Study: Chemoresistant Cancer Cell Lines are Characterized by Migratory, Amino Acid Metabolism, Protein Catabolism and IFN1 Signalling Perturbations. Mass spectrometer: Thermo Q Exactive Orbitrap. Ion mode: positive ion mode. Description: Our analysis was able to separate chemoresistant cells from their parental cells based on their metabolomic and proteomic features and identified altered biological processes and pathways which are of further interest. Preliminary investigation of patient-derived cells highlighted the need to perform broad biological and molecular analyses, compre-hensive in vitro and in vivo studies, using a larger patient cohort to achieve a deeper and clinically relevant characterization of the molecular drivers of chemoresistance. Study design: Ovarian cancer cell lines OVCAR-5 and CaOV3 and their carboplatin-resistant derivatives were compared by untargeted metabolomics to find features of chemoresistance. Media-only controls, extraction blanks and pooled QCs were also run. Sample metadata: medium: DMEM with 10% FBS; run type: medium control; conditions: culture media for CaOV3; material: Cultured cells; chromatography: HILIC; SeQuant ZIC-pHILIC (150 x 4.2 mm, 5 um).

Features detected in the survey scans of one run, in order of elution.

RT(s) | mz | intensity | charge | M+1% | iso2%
929 | 1188.100 | 1.2e6 | 1 | 18 | -
929 | 419.552 | 4.8e5 | - | - | -
929 | 821.068 | 4.6e5 | 1 | 33 | -
931 | 393.049 | 8.9e5 | - | - | -
931 | 418.553 | 6.5e5 | - | - | -
933 | 395.047 | 4.6e5 | - | - | -
937 | 720.017 | 7.8e5 | - | - | -
937 | 718.018 | 6.9e5 | - | - | -
938 | 134.045 | 2.7e6 | - | - | -
938 | 287.110 | 9.1e5 | - | - | -
939 | 126.022 | 2.0e6 | - | - | -
939 | 148.061 | 1.5e6 | - | - | -
939 | 198.097 | 1.4e6 | - | - | -
939 | 164.092 | 1.1e6 | - | - | -
939 | 134.056 | 9.0e5 | - | - | -
940 | 184.074 | 9.8e5 | - | - | -
941 | 276.728 | 1.9e6 | - | - | -
941 | 178.086 | 1.8e6 | - | - | -
941 | 128.071 | 1.4e6 | - | - | -
941 | 113.071 | 9.8e5 | - | - | -
941 | 241.130 | 7.0e5 | - | - | -
941 | 309.129 | 5.6e5 | - | - | -
941 | 185.154 | 5.0e5 | - | - | -
942 | 104.071 | 2.3e6 | - | - | -
942 | 116.071 | 1.6e6 | - | - | -
942 | 132.066 | 1.5e6 | - | - | -
942 | 331.254 | 1.1e6 | - | - | -
942 | 114.055 | 8.5e5 | - | - | -
942 | 177.100 | 8.1e5 | - | - | -
942 | 340.217 | 6.7e5 | - | - | -
942 | 123.078 | 4.6e5 | - | - | -
943 | 157.074 | 6.3e5 | - | - | -
943 | 212.062 | 5.9e5 | - | - | -
943 | 214.059 | 5.8e5 | - | - | -
943 | 146.961 | 5.4e5 | - | - | -
943 | 156.102 | 5.3e5 | - | - | -
943 | 212.135 | 4.8e5 | - | - | -
943 | 326.127 | 4.5e5 | - | - | -
944 | 333.169 | 1.5e6 | - | - | -
944 | 235.092 | 8.8e5 | - | - | -
944 | 166.086 | 6.2e5 | - | - | -
945 | 170.092 | 1.5e6 | - | - | -
945 | 351.752 | 1.2e6 | - | - | -
945 | 176.067 | 7.9e5 | - | - | -
945 | 340.302 | 6.9e5 | - | - | -
945 | 212.116 | 5.9e5 | - | - | -
946 | 331.755 | 7.2e5 | - | - | -
947 | 169.058 | 1.6e6 | - | - | -
947 | 106.060 | 4.8e5 | - | - | -
947 | 225.131 | 4.8e5 | - | - | -
947 | 194.983 | 4.5e5 | - | - | -
948 | 155.043 | 1.8e6 | - | - | -
948 | 148.097 | 8.2e5 | - | - | -
948 | 130.086 | 6.1e5 | - | - | -
949 | 110.057 | 2.8e6 | - | - | -
949 | 341.764 | 2.1e6 | - | - | -
949 | 95.060 | 6.8e5 | - | - | -
949 | 317.138 | 4.9e5 | - | - | -
950 | 110.071 | 2.8e6 | - | - | -
950 | 365.105 | 2.7e6 | 1 | 14 | -
950 | 128.032 | 2.6e6 | - | - | -
950 | 88.039 | 1.9e6 | - | - | -
950 | 277.038 | 1.9e6 | - | - | -
950 | 123.055 | 1.7e6 | - | - | -
950 | 202.053 | 5.7e5 | - | - | -
950 | 86.096 | 5.4e5 | - | - | -
950 | 161.128 | 2.9e6 | - | - | -
950 | 171.113 | 2.0e6 | - | - | -
950 | 404.062 | 1.2e6 | - | - | -
950 | 165.088 | 1.1e6 | - | - | -
950 | 214.100 | 7.4e5 | - | - | -
950 | 383.217 | 4.9e5 | - | - | -
950 | 576.192 | 4.6e5 | - | - | -
951 | 531.087 | 6.1e5 | - | - | -
951 | 146.081 | 5.4e5 | - | - | -
952 | 453.845 | 2.0e6 | - | - | -
952 | 145.004 | 1.4e6 | - | - | -
952 | 250.051 | 8.9e5 | - | - | -
952 | 361.101 | 7.5e5 | - | - | -
952 | 106.064 | 6.2e5 | - | - | -
953 | 178.059 | 9.5e5 | - | - | -
953 | 400.244 | 6.5e5 | - | - | -
953 | 100.112 | 5.9e5 | - | - | -
953 | 194.084 | 5.0e5 | - | - | -
954 | 262.103 | 5.5e5 | - | - | -
955 | 144.994 | 1.5e6 | - | - | -
955 | 144.963 | 1.3e6 | - | - | -
955 | 227.677 | 9.0e5 | - | - | -
955 | 279.159 | 4.8e5 | - | - | -
956 | 405.191 | 5.1e5 | - | - | -
956 | 364.121 | 4.9e5 | - | - | -
957 | 90.055 | 6.6e5 | - | - | -
959 | 144.966 | 1.1e6 | - | - | -
960 | 349.766 | 6.0e5 | - | - | -
960 | 308.218 | 5.6e5 | - | - | -
960 | 275.920 | 5.4e5 | - | - | -
960 | 144.957 | 4.6e5 | - | - | -
960 | 343.306 | 4.5e5 | - | - | -
961 | 600.404 | 5.5e5 | - | - | -
962 | 351.250 | 2.6e6 | - | - | -
